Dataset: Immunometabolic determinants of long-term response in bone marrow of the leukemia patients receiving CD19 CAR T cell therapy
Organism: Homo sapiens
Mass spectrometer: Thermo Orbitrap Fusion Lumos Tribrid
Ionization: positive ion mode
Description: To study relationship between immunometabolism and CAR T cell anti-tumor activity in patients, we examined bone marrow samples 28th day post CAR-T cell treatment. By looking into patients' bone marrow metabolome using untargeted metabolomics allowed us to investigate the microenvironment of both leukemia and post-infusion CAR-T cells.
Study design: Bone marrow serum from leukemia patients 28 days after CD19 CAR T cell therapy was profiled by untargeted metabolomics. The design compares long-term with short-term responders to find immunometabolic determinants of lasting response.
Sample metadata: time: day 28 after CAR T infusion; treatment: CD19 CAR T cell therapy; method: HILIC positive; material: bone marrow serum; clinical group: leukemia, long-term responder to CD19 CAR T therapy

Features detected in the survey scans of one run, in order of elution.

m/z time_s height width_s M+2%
222.1126 293 3.7e5 35 -
295.1371 293 2.4e5 12 -
181.1700 293 1.9e5 5 -
125.0709 293 1.4e6 9 -
97.0396 293 1.1e6 4 -
368.2795 293 7.6e5 22 -
99.0553 293 4.3e5 53 -
207.1240 293 2.5e5 19 -
150.1124 293 2.0e5 35 -
286.0976 293 1.9e5 18 -
102.1277 294 1.3e6 6 -
480.3447 294 5.6e5 39 -
308.2798 294 5.1e5 53 -
242.2843 294 2.2e5 39 -
197.1284 295 1.9e5 44 -
114.0913 295 7.6e5 21 -
319.2843 295 3.1e5 32 -
81.0447 296 1.3e6 6 -
130.1590 296 8.4e5 7 -
88.0756 296 8.3e5 21 -
90.0549 296 2.8e5 34 -
221.1368 296 2.1e5 30 -
186.2217 296 1.9e5 36 -
186.9948 296 3.4e5 6 -
158.9641 296 1.8e5 8 -
217.1047 297 5.1e5 4 -
104.9922 297 3.4e5 3 -
268.9984 297 3.2e5 5 -
261.1311 297 2.8e5 5 -
148.1121 297 1.9e5 10 -
169.0607 298 6.3e5 44 -
161.0709 298 6.1e5 18 -
177.1387 299 4.3e5 23 -
290.2692 299 3.0e5 10 -
784.5842 299 1.8e5 9 -
546.3543 299 1.7e6 45 -
238.1439 299 1.1e6 61 -
568.3394 299 4.5e5 41 -
464.2829 299 4.4e5 11 -
511.3583 299 4.4e5 24 -
176.1282 299 3.0e5 8 -
526.2921 299 2.9e5 24 -
464.3137 299 1.9e5 22 -
102.1277 300 1.6e6 16 -
526.3769 300 1.2e6 44 -
178.2896 300 9.3e5 8 -
88.0756 300 8.5e5 9 -
156.1131 300 6.5e5 62 -
87.0440 300 2.4e5 48 -
675.5430 300 2.2e5 18 -
128.0706 300 2.1e5 42 -
238.1915 300 1.8e5 8 -
97.0396 300 1.2e6 5 -
109.0590 300 2.7e5 27 -
548.3692 300 2.3e5 6 -
97.0760 301 1.1e6 22 -
92.0369 301 2.4e5 54 -
496.4066 301 2.3e5 10 -
465.2858 301 2.0e5 10 -
300.1557 302 1.7e6 13 -
122.0964 302 1.3e6 9 -
344.2795 302 1.3e6 17 -
139.1230 302 1.2e6 30 -
178.2871 302 9.8e5 12 -
704.5778 302 5.6e5 22 -
152.0473 302 2.9e5 20 -
344.2279 302 2.2e5 28 -
81.0447 302 1.3e6 21 -
200.2373 302 2.2e5 15 -
153.1386 302 2.1e5 36 -
254.1751 303 3.5e5 10 -
214.2530 303 2.4e5 23 -
202.2165 304 9.2e5 42 -
299.1620 304 3.0e5 24 -
454.3892 304 2.9e5 2 -
224.1758 304 2.5e5 19 -
527.3797 304 2.1e5 24 -
337.2738 304 2.0e5 20 -
220.1333 304 1.1e6 60 -
191.1543 304 3.0e5 25 -
106.0862 304 2.7e5 46 -
87.0917 304 2.3e5 17 -
97.0396 305 1.2e6 12 -
178.2877 305 1.0e6 3 -
545.3427 305 7.9e5 34 -
547.3579 305 6.1e5 37 -
274.2741 305 4.1e5 48 -
543.3253 305 2.5e5 23 -
388.2541 305 2.2e5 34 -
302.2150 305 2.0e5 22 -
437.3088 305 1.9e5 6 -
448.3420 306 5.7e5 5 -
112.0586 306 4.3e5 11 -
452.3736 306 4.0e5 5 -
127.0502 306 2.6e5 41 -
366.2636 306 2.4e5 15 -
450.3576 306 6.5e5 5 -
230.2479 306 3.2e5 7 -
219.1744 306 2.6e5 17 -
226.0824 307 1.3e6 13 -
170.0924 307 2.9e5 14 -
167.0756 307 2.8e5 10 -
112.0505 308 6.9e5 13 -
343.2673 308 6.4e5 12 -
369.3476 308 1.8e5 4 -
130.1590 309 1.3e6 24 -
414.3578 309 4.6e5 5 -
496.2848 309 4.5e5 31 -
192.1747 309 3.6e5 24 -
509.3791 309 3.1e5 26 -
213.1134 309 2.5e5 41 -
242.2228 310 4.2e5 15 -
500.3513 310 2.4e5 12 -
478.3290 310 6.8e5 26 -
199.0012 310 5.5e5 70 -
268.9986 311 2.2e5 13 -
157.1699 311 2.1e5 24 -
80.0495 311 2.5e5 38 -
178.2892 312 1.3e6 5 -
422.3266 312 1.1e6 5 -
444.2228 312 1.0e6 7 -
785.6519 312 7.6e5 5 -
174.1026 312 7.0e5 6 -
126.1364 312 5.1e5 69 -
200.2371 312 1.8e5 5 -
496.3741 312 7.5e5 12 -
787.6664 312 4.4e5 6 -
394.2950 313 9.6e5 5 -
386.3264 313 3.0e5 4 -
358.2779 313 1.9e5 2 -
153.1387 313 1.8e5 15 -
83.0603 314 1.8e6 5 -
396.3108 314 9.5e5 5 -
759.6353 314 6.0e5 5 -
175.0866 314 5.5e5 25 -
111.0916 314 3.7e5 43 -
510.3909 314 2.9e5 24 -
783.6358 314 2.8e5 2 -
496.4067 314 2.7e5 11 -
114.0662 314 1.4e6 8 -
358.2951 314 9.9e5 5 -
757.6207 314 5.3e5 4 -
382.2948 314 2.2e5 5 -
339.2894 315 2.5e5 9 -
727.5735 315 2.5e5 2 -
277.1911 315 2.4e5 21 -
218.2116 315 1.8e5 10 -
482.3604 315 1.9e6 17 -
731.6046 315 1.4e6 4 -
392.2795 315 6.4e5 4 -
574.3153 315 2.6e5 8 -
104.9923 315 2.3e5 12 -
265.1556 315 1.9e5 5 -
729.5898 316 1.8e6 4 -
120.0807 316 1.3e6 27 -
436.3057 316 1.1e6 13 -
338.2325 316 4.1e5 6 -
337.2737 316 2.8e5 7 -
206.1400 316 2.1e5 10 -
290.2694 316 1.9e5 10 -
554.3925 317 1.2e6 6 -
717.5896 317 2.8e5 4 -
416.3369 317 2.2e5 8 -
444.3320 317 1.7e6 4 -
78.1748 317 5.1e5 3 -
77.9509 317 1.9e5 2 -
78.2864 317 1.8e5 3 -
725.5558 318 3.3e5 4 -
78.1762 318 2.1e5 4 -
267.2067 318 2.1e5 12 -
689.5586 318 1.2e6 4 -
311.1313 318 8.3e5 5 -
178.2868 318 6.9e5 7 -
330.2463 318 5.6e5 3 -
442.3165 318 5.4e5 3 -
759.5707 318 1.8e5 3 -
330.2640 319 6.2e5 9 -
271.0925 319 4.7e5 10 -
350.1579 319 2.0e5 5 -
416.2644 319 1.9e5 6 -
83.0603 319 1.6e6 3 -
673.5275 319 1.2e6 4 -
112.0586 319 7.4e5 19 -
129.1022 319 7.1e5 17 -
82.0525 319 4.1e5 21 -
481.3122 319 2.5e5 10 -
181.0720 319 1.9e5 9 -
356.2796 320 1.6e6 5 -
366.2637 320 1.3e6 3 -
508.3757 320 9.2e5 20 -
97.0760 320 8.3e5 12 -
504.3120 320 3.3e5 6 -
99.0917 320 2.3e5 15 -
414.2701 320 2.1e5 16 -
647.5121 321 6.3e5 3 -
575.3722 321 3.2e5 4 -
328.2308 321 2.9e5 2 -
127.0866 321 2.2e5 10 -
371.3268 321 1.9e5 5 -
83.0603 321 1.6e6 10 -
